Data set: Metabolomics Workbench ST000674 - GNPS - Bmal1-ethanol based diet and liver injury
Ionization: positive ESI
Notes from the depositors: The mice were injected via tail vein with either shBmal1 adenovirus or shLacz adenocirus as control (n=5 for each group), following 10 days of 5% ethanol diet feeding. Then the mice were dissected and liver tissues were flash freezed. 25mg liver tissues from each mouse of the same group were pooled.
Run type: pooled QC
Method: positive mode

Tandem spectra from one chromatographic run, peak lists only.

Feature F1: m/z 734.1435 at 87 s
[521.1384:12 | 557.1629:2 | 594.1664:18 | 616.1759:100 | 638.1555:90 | 656.1656:4 | 674.2277:17 | 734.1435:61]

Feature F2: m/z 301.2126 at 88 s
[93.0737:2 | 105.0752:1 | 114.9620:1 | 119.0827:1 | 132.9392:1 | 133.0645:2 | 133.0987:2 | 135.0775:4 | 153.0658:1 | 171.1088:3 | 173.1364:1 | 180.9794:28 | 185.1283:4 | 188.9890:3 | 240.9935:3 | 241.0344:3 | 255.1103:1 | 283.2048:2 | 283.2147:1 | 301.2126:100]

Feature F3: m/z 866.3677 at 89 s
[521.1379:8 | 594.1713:14 | 638.1571:100 | 656.1692:6 | 866.3642:98]

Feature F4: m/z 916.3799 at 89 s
[521.1415:4 | 594.1631:11 | 616.1769:3 | 638.1569:78 | 656.1652:6 | 916.3817:100]

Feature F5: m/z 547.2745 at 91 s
[124.9994:4 | 184.0731:100 | 185.0766:26 | 529.3485:9 | 547.2723:3]

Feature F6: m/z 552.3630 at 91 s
[86.0988:1 | 104.1105:1 | 131.0072:1 | 184.0678:2 | 313.2736:5 | 363.2870:9 | 363.3049:1 | 369.2956:8 | 431.1774:1 | 476.3028:1 | 493.2897:25 | 494.3246:4 | 509.2637:1 | 550.6191:1 | 552.3627:100]

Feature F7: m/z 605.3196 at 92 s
[59.0631:5 | 184.0712:14 | 185.0740:5 | 313.2736:2 | 351.2271:5 | 373.2099:2 | 481.2007:4 | 529.3344:2 | 546.3401:3 | 547.3561:76 | 603.4884:3 | 605.3231:100]

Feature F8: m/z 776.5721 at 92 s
[89.0616:1 | 133.0868:2 | 177.1089:2 | 353.2138:1 | 438.1951:2 | 591.3593:12 | 611.7347:1 | 612.2462:2 | 616.1763:5 | 617.1821:13 | 655.1344:1 | 655.1542:1 | 716.2534:3 | 716.2964:2 | 717.4114:2 | 717.4307:2 | 718.4134:1 | 718.4342:1 | 737.1715:1 | 759.5609:3 | 776.5722:100]

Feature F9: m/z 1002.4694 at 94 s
[616.1740:100 | 674.2242:27 | 1002.4679:15]

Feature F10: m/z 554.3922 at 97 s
[104.1074:3 | 184.0724:14 | 478.3295:7 | 496.3386:100 | 554.3870:12]

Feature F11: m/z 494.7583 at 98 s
[88.1157:13 | 104.1057:23 | 125.0044:26 | 136.9296:48 | 184.0721:89 | 192.9544:25 | 313.2699:16 | 431.1832:46 | 432.1773:67 | 435.1709:29 | 449.1910:29 | 472.7723:30 | 473.2703:20 | 478.3259:100]

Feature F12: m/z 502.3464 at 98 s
[104.1090:5 | 131.0098:1 | 133.0988:1 | 161.0188:3 | 313.2725:5 | 319.2816:2 | 339.2925:2 | 361.2728:11 | 399.2456:4 | 425.2455:1 | 443.2757:36 | 459.2463:2 | 484.1246:1 | 484.2805:1 | 502.3486:100]

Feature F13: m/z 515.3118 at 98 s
[86.0944:2 | 104.1080:11 | 136.9285:1 | 162.9456:2 | 181.0291:2 | 184.0806:1 | 236.9830:1 | 240.0984:2 | 242.9048:1 | 313.2695:2 | 313.2859:2 | 316.9481:2 | 346.0198:1 | 359.1796:1 | 419.2391:2 | 431.1832:7 | 475.2144:3 | 476.7718:1 | 478.2578:6 | 478.3269:17 | 485.7814:6 | 515.3116:100]

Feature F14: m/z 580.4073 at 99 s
[184.0729:54 | 504.3531:3 | 522.3549:100]

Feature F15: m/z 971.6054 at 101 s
[459.2479:10 | 496.3430:4 | 518.3207:100 | 617.1797:2 | 971.6028:65]

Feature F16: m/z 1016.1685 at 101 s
[104.1070:1 | 184.0728:2 | 459.2491:1 | 496.3368:5 | 497.3431:3 | 510.3539:1 | 518.3214:4 | 519.3220:2 | 520.3326:1 | 522.3568:2 | 523.3417:1 | 523.3668:1 | 544.3344:1 | 545.3387:1 | 768.4982:1 | 991.6674:6 | 992.6790:6 | 993.6785:1 | 1013.6531:9 | 1014.6569:8 | 1016.1631:100]

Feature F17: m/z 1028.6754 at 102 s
[184.0736:4 | 478.3289:2 | 496.3393:54 | 497.3465:2 | 518.3159:8 | 522.3578:5 | 544.3408:4 | 545.3357:1 | 991.6638:2 | 991.6929:2 | 1013.6472:4 | 1013.6844:2 | 1015.6337:1 | 1017.6899:15 | 1018.6787:3 | 1018.7096:2 | 1023.6222:1 | 1028.6686:100]

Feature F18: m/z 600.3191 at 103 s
[104.1062:6 | 133.0851:6 | 177.1105:5 | 184.0741:7 | 262.0522:7 | 313.2795:5 | 341.3101:3 | 415.2510:25 | 437.2046:29 | 459.2495:34 | 518.3201:100 | 540.2903:12 | 583.4428:5 | 583.4694:5]

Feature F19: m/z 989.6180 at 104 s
[104.1065:2 | 184.0732:5 | 478.3344:4 | 496.3413:80 | 497.3469:4 | 518.3054:3 | 518.3280:6 | 519.3278:5 | 522.3582:10 | 534.3082:3 | 536.3083:6 | 544.3323:3 | 545.3316:6 | 616.1733:3 | 762.9772:14 | 763.4805:2 | 926.5393:5 | 928.5192:2 | 970.5385:2 | 986.4413:2 | 989.6130:100]

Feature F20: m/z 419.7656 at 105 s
[57.0687:1 | 104.1065:1 | 112.9912:10 | 136.9318:3 | 162.9460:6 | 165.0204:3 | 184.0747:24 | 192.9605:13 | 224.1008:1 | 236.9955:9 | 240.0985:20 | 268.1496:1 | 293.1816:4 | 295.1973:30 | 343.1929:33 | 419.7651:100]

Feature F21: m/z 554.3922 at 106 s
[104.1070:3 | 184.0722:15 | 478.3286:7 | 496.3403:100 | 554.3952:11]

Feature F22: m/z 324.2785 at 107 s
[111.0869:1 | 113.0572:4 | 121.1026:2 | 123.1223:2 | 151.1440:5 | 195.1130:6 | 201.0510:2 | 223.1070:2 | 266.1797:5 | 271.2361:7 | 279.1002:16 | 289.1672:5 | 307.2514:19 | 324.2813:100]

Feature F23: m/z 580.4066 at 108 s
[184.0733:20 | 439.3054:4 | 504.3480:6 | 522.3565:100 | 580.4031:12]

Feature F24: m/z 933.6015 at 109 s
[313.2742:4 | 339.2905:7 | 436.2833:6 | 454.2933:23 | 459.2424:1 | 462.2974:6 | 480.3092:42 | 518.3203:5 | 519.3328:6 | 571.1642:1 | 616.1757:1 | 652.1448:3 | 653.1406:5 | 933.5983:100]

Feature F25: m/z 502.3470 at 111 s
[195.0018:3 | 339.2895:16 | 361.2744:3 | 379.2826:3 | 441.2382:24 | 443.2762:10 | 459.2489:100 | 502.3452:13]

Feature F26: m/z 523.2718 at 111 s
[86.0977:4 | 104.1072:18 | 105.1105:3 | 124.9995:6 | 184.0730:100 | 185.0760:28 | 258.1130:2 | 339.2905:2 | 340.2944:5 | 446.2729:2 | 505.3485:49]

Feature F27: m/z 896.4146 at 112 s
[544.3380:3 | 572.1841:2 | 616.1768:100 | 617.1779:12 | 896.4122:26]

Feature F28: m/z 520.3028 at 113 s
[104.1090:13 | 124.9988:8 | 171.1196:7 | 184.0713:88 | 227.0468:8 | 313.1195:21 | 313.2718:9 | 321.2039:8 | 369.1819:9 | 401.1754:5 | 433.1567:5 | 447.1927:50 | 457.2012:66 | 460.2497:16 | 461.2552:71 | 475.2091:17 | 489.7785:17 | 498.7864:12 | 502.3204:5 | 502.3510:5 | 503.2569:100 | 504.3441:6]

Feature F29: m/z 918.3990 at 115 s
[521.1383:6 | 594.1703:12 | 638.1578:86 | 656.1716:6 | 918.3998:100]

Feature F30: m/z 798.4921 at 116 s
[104.1084:4 | 300.2970:2 | 457.2033:97 | 459.2447:9 | 459.2636:6 | 475.2177:4 | 498.3551:3 | 518.2554:100 | 518.3196:61 | 522.3422:2 | 544.3337:7 | 616.1750:13 | 617.1904:3 | 737.4357:23 | 738.2491:3 | 798.4946:82]

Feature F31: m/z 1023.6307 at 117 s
[485.2697:9 | 544.3374:100 | 614.1912:2 | 615.1879:4 | 1023.6395:94]

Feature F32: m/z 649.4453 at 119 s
[118.1244:5 | 184.0732:14 | 185.0780:2 | 369.2095:100 | 532.3555:3 | 533.3420:2 | 557.1671:2 | 591.4238:2 | 614.3362:3 | 616.1772:10 | 619.1749:2 | 620.1657:2 | 631.1569:5 | 631.3712:2 | 632.3629:2]

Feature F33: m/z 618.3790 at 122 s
[88.0765:1 | 88.1138:27 | 119.0839:1 | 397.2018:1 | 500.1571:1 | 531.2706:3 | 558.1696:1 | 559.1674:8 | 616.3974:1 | 618.3777:100]

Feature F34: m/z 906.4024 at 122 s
[504.3559:2 | 521.1402:2 | 594.1693:11 | 638.1583:78 | 656.1798:4 | 906.3965:100]

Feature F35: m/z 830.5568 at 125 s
[119.0862:1 | 252.2670:2 | 264.2682:1 | 282.2793:52 | 300.2899:28 | 531.2770:7 | 830.5547:100]

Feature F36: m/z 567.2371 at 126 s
[59.0637:16 | 472.1249:4 | 508.2599:7 | 567.2366:100]

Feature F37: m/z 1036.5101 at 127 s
[119.0855:4 | 263.1277:2 | 307.1158:2 | 397.1980:8 | 411.1776:3 | 531.2719:100 | 548.2979:41 | 1036.5032:30]

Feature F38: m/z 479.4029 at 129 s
[59.0635:6 | 298.1850:5 | 299.1875:100 | 359.2100:20 | 359.2401:9 | 359.2650:4 | 479.4000:43]

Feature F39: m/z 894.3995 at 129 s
[521.1405:8 | 594.1688:17 | 638.1578:100 | 656.1685:9 | 894.3987:99]

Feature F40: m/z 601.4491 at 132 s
[345.2097:100 | 601.4559:30]

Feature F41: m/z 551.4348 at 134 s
[119.0851:2 | 295.1945:100 | 313.2065:2 | 534.2889:8 | 551.4331:57]

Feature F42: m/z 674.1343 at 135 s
[498.1438:2 | 521.1351:7 | 555.1549:5 | 594.1639:12 | 594.1821:4 | 614.1805:100 | 616.1780:22 | 638.1572:36 | 656.1687:3 | 674.1328:54]

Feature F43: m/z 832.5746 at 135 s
[119.0871:1 | 184.0735:2 | 266.2881:2 | 282.2750:1 | 284.2962:10 | 302.3048:34 | 397.2007:1 | 518.3348:1 | 531.2740:5 | 532.0946:1 | 548.2830:1 | 553.2543:2 | 553.2825:1 | 554.2592:4 | 649.5237:1 | 681.2887:1 | 773.5025:3 | 814.4797:2 | 814.5589:1 | 832.5731:100]

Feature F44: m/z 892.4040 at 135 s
[519.1479:5 | 592.1691:12 | 636.1635:86 | 654.1699:7 | 892.4022:100]

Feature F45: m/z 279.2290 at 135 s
[54.9889:2 | 98.9761:100 | 121.0274:3 | 127.0866:3 | 149.0235:78 | 158.9958:48 | 159.0332:81 | 171.0323:3 | 183.0388:3 | 201.0460:34 | 205.0861:8 | 219.0152:4 | 219.0529:24 | 219.0941:22 | 223.1500:2 | 237.1706:3 | 279.2276:21]

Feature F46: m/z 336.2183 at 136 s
[151.1015:4 | 195.1109:6 | 267.0021:5 | 295.1961:100 | 318.1927:22]

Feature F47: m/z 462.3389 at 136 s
[180.0838:12 | 247.2390:13 | 282.2183:14 | 283.2662:8 | 305.2404:9 | 313.0029:19 | 325.0432:22 | 327.2647:7 | 331.2677:7 | 345.2115:9 | 355.0915:8 | 373.2692:27 | 391.2858:52 | 402.2368:9 | 402.2542:10 | 403.1476:14 | 409.2960:56 | 427.3084:66 | 429.0840:9 | 429.1076:10 | 445.1284:9 | 462.3396:100]

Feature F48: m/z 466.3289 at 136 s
[173.0168:3 | 220.1225:7 | 221.1303:8 | 235.1473:12 | 236.1515:19 | 238.1653:8 | 331.1367:8 | 332.1440:7 | 332.1628:3 | 345.2022:13 | 346.2121:50 | 406.1999:5 | 406.2331:10 | 406.2493:5 | 415.0353:6 | 423.2828:7 | 423.3000:3 | 425.1341:6 | 431.0754:6 | 431.3485:4 | 448.3248:15 | 466.3288:100]

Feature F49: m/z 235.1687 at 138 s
[57.0702:3 | 57.0788:2 | 111.0443:1 | 133.0959:1 | 158.0044:2 | 163.0759:2 | 179.1089:21 | 205.1023:3 | 220.1196:2 | 220.1284:15 | 235.1679:100]

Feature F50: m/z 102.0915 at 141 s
[58.0681:7 | 60.0482:100 | 60.0837:8 | 74.0980:5 | 102.0937:88]

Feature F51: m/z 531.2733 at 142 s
[119.0855:44 | 133.0642:12 | 157.0970:2 | 161.0123:3 | 199.1042:2 | 235.1501:2 | 237.1577:4 | 243.1059:3 | 263.1292:8 | 279.1283:2 | 307.1150:4 | 342.3052:3 | 380.1980:2 | 397.2014:9 | 411.1804:6 | 428.2896:3 | 471.2640:6 | 471.3052:9 | 472.1043:8 | 472.2825:12 | 472.3094:25 | 531.2747:100]

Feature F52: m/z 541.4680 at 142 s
[89.0608:20 | 90.0639:5 | 133.0860:37 | 134.0879:9 | 177.1123:15 | 178.1151:5 | 195.1267:3 | 221.1384:8 | 239.1502:5 | 283.1771:6 | 309.1788:3 | 327.2021:95 | 328.2055:100 | 411.2804:4 | 481.1912:4 | 481.3001:4 | 506.4218:3 | 523.3278:4 | 524.4249:29]

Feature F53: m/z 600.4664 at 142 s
[104.1083:9 | 133.0848:6 | 162.9447:3 | 177.1122:7 | 184.0728:22 | 341.3101:5 | 395.3110:2 | 415.2528:19 | 417.3023:2 | 459.2575:2 | 459.2956:4 | 474.2704:1 | 518.2982:3 | 518.3188:3 | 540.2162:11 | 541.2812:3 | 562.3041:10 | 582.2848:3 | 582.4108:1 | 583.4267:6 | 589.4333:2 | 600.4688:100]

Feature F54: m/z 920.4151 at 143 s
[521.1387:7 | 594.1685:14 | 638.1573:93 | 656.1687:8 | 920.4123:100]

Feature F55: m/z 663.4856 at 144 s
[321.2091:100 | 381.2276:5 | 522.3216:4 | 603.4650:88]

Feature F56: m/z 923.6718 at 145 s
[522.1445:1 | 523.1435:1 | 524.1509:1 | 524.3809:1 | 546.3477:1 | 546.3629:1 | 547.3522:2 | 595.1691:1 | 596.1693:2 | 597.1852:1 | 638.1525:1 | 639.1630:8 | 640.1635:20 | 640.4114:2 | 641.1645:13 | 657.1620:1 | 721.4055:3 | 751.9219:2 | 782.4348:1 | 782.4632:2 | 844.5648:1 | 923.6660:100]

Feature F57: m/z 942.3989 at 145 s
[521.1307:1 | 524.3619:1 | 524.3717:2 | 546.3571:4 | 614.1675:2 | 616.1786:15 | 660.0947:2 | 660.1349:38 | 678.1451:3 | 801.0239:3 | 882.5026:1 | 882.5453:4 | 939.3882:1 | 942.3929:100]

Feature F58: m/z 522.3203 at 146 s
[86.0973:3 | 104.1064:11 | 125.0003:5 | 136.9306:3 | 166.0610:3 | 184.0735:71 | 192.9565:6 | 258.1132:3 | 358.6664:4 | 372.9783:3 | 379.1101:4 | 403.1923:6 | 459.2165:53 | 477.2286:13 | 491.7935:25 | 500.7966:26 | 504.3367:7 | 504.3580:3 | 505.2393:3 | 506.3572:15 | 520.2504:3 | 522.3260:100]

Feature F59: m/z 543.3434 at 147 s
[104.1080:7 | 162.9475:1 | 184.0775:1 | 236.9804:1 | 240.1035:1 | 323.2270:1 | 341.3073:4 | 343.6594:1 | 346.9610:1 | 447.2173:2 | 459.2180:4 | 483.1191:1 | 484.2490:1 | 485.1252:1 | 503.2410:1 | 506.2923:3 | 506.3608:12 | 513.8045:4 | 513.8286:1 | 539.1718:1 | 541.6096:1 | 543.3439:100]

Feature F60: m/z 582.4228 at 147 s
[104.1083:3 | 184.0735:13 | 506.3599:8 | 524.3704:100 | 582.4236:10]

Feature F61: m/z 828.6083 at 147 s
[487.2801:10 | 546.3529:100]

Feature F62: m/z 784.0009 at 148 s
[104.1079:3 | 184.0713:6 | 506.3639:6 | 524.3690:100 | 525.3745:3 | 543.3408:6 | 784.0057:26]

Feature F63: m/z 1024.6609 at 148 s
[184.0719:4 | 493.3519:2 | 506.3516:2 | 524.3701:100 | 525.3756:3 | 546.3472:10 | 546.3788:3 | 902.4614:3 | 982.5754:7 | 1024.6646:39]
